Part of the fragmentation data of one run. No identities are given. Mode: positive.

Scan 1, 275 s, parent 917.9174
80.941;94|119.046;77|139.047;59|151.012;49|162.092;73|166.044;47|166.085;56|286.118;58|312.118;49|329.153;100|330.142;55|346.878;60|414.264;44|435.190;47|459.183;42|506.106;71|545.924;85|565.356;45|571.988;81|608.948;54|639.079;63|644.710;54|672.415;47|685.296;47|688.714;99|701.203;62|702.909;68|732.341;53|733.972;44|796.199;46|797.040;58|801.846;44|826.320;59|848.821;44|858.841;67|865.899;64

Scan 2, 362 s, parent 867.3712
437.188;12|453.167;100|453.231;4|454.169;28|455.166;7|456.170;4

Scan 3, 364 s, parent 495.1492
107.044;8|107.077;14|119.079;13|159.046;14|173.090;10|175.036;13|179.020;8|186.124;10|192.961;10|198.904;17|205.060;12|207.007;11|223.771;13|231.092;8|241.985;12|245.050;15|245.140;11|261.139;11|292.951;7|300.109;11|302.023;8|304.283;10|312.269;8|317.929;15|324.134;9|335.230;10|365.083;9|383.111;8|404.886;8|431.742;10|437.195;100|438.204;27|439.205;16|453.150;9|461.376;12|467.309;9

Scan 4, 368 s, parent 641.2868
119.080;34|120.085;6|144.020;7|166.035;6|185.011;6|211.063;6|228.181;6|230.134;11|232.063;7|233.072;42|242.076;12|243.099;5|278.096;6|300.109;100|301.114;8|302.168;6|309.111;12|324.865;6|367.146;91|368.151;17|434.183;44|434.685;22|435.193;6|437.188;29|438.202;9|438.272;6|440.268;6|454.302;6|471.159;6|489.131;6|491.142;6|511.116;7|514.111;8|529.363;6|534.650;6|547.107;6

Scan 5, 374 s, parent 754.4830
113.865;4|138.052;5|142.944;8|159.113;5|168.985;5|181.119;5|184.068;7|202.111;6|203.056;6|338.276;5|418.069;5|430.830;5|437.191;100|438.196;10|439.193;11|442.269;4|453.172;4|454.162;6|456.046;4|467.305;6|519.897;4|523.048;4|551.200;4|553.008;4|568.855;5|578.928;6|584.028;6|593.938;4|656.999;5|663.235;4|751.614;5

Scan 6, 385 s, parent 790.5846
46.042;15|86.088;14|101.894;10|109.094;10|114.088;12|117.082;13|120.960;10|175.128;26|183.923;13|184.070;100|187.074;15|201.046;11|233.175;11|252.180;12|281.099;11|328.087;12|350.174;12|355.150;21|437.191;14|453.171;14|479.027;11|484.245;12|538.130;11|542.314;12|544.791;12|573.111;12|605.545;28|605.604;15|606.562;15|687.082;11|721.370;10|725.348;11|728.038;11|787.600;11|788.426;12|788.596;15

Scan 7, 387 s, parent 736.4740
184.070;16|322.263;12|323.144;5|437.192;100|438.195;27|439.201;9|440.202;4

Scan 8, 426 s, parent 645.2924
79.048;7|136.113;9|138.052;9|140.071;13|184.066;6|185.075;9|192.955;7|206.103;8|232.050;9|247.232;10|270.087;7|286.987;36|289.001;11|293.107;12|320.262;9|341.300;8|342.316;10|361.993;8|365.128;7|375.992;7|385.082;7|385.163;7|396.319;9|420.274;8|421.228;7|430.070;7|465.232;100|465.316;11|466.234;15|509.334;8|517.153;7|575.879;10|599.287;9|628.418;7|642.288;8|645.300;20

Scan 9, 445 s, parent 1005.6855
104.095;5|146.984;5|160.998;5|184.068;7|185.089;4|403.424;4|506.369;6|506.472;4|510.385;4|524.370;100|525.372;23|526.288;7|526.387;7|546.358;12|547.440;4|548.379;4|783.544;4|935.195;4|961.543;5

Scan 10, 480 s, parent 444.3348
110.066;26|110.866;21|125.088;23|133.099;27|146.974;27|157.082;32|159.009;25|162.122;35|164.031;32|166.049;33|168.079;32|175.104;30|176.065;23|184.070;88|184.949;31|203.078;21|205.197;28|310.305;33|322.204;21|330.156;31|332.875;23|354.169;27|354.790;24|359.765;34|361.180;35|364.296;23|377.250;26|378.297;39|385.160;22|391.266;25|399.293;23|406.223;23|407.281;25|412.211;22|427.313;23|444.334;100

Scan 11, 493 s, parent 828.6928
49.023;4|77.086;4|86.089;4|124.123;4|124.992;4|130.079;5|184.070;100|185.075;9|185.103;5|185.127;4|204.059;6|204.079;4|211.212;5|224.014;5|264.266;16|282.277;5|283.269;5|307.088;4|310.298;4|364.319;4|366.147;7|397.266;4|518.297;4|592.547;4|630.615;8|631.628;4|633.625;5|640.808;4|644.482;4|645.471;4|648.628;10|649.520;5|689.507;5|698.477;4|769.456;4|804.549;4

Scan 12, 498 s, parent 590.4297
111.112;35|114.086;26|117.083;33|118.079;37|119.087;37|175.121;23|176.061;33|184.068;45|209.048;22|219.097;26|245.065;36|249.159;30|264.268;37|293.157;29|331.235;22|335.260;45|336.256;40|336.294;23|337.129;36|346.009;28|399.230;26|417.212;23|419.297;40|424.299;25|431.408;25|475.233;24|475.306;27|490.359;25|495.085;32|495.434;23|520.265;28|531.374;25|572.365;23|575.437;25|588.344;43|590.437;100

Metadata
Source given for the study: Homo sapiens
MS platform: maXis
Preparation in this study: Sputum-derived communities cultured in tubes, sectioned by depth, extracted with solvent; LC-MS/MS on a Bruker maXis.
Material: sputum culture section
Treatment: tobramycin
Dataset: 3D WinCF Tubes
Keywords: cystic fibrosis
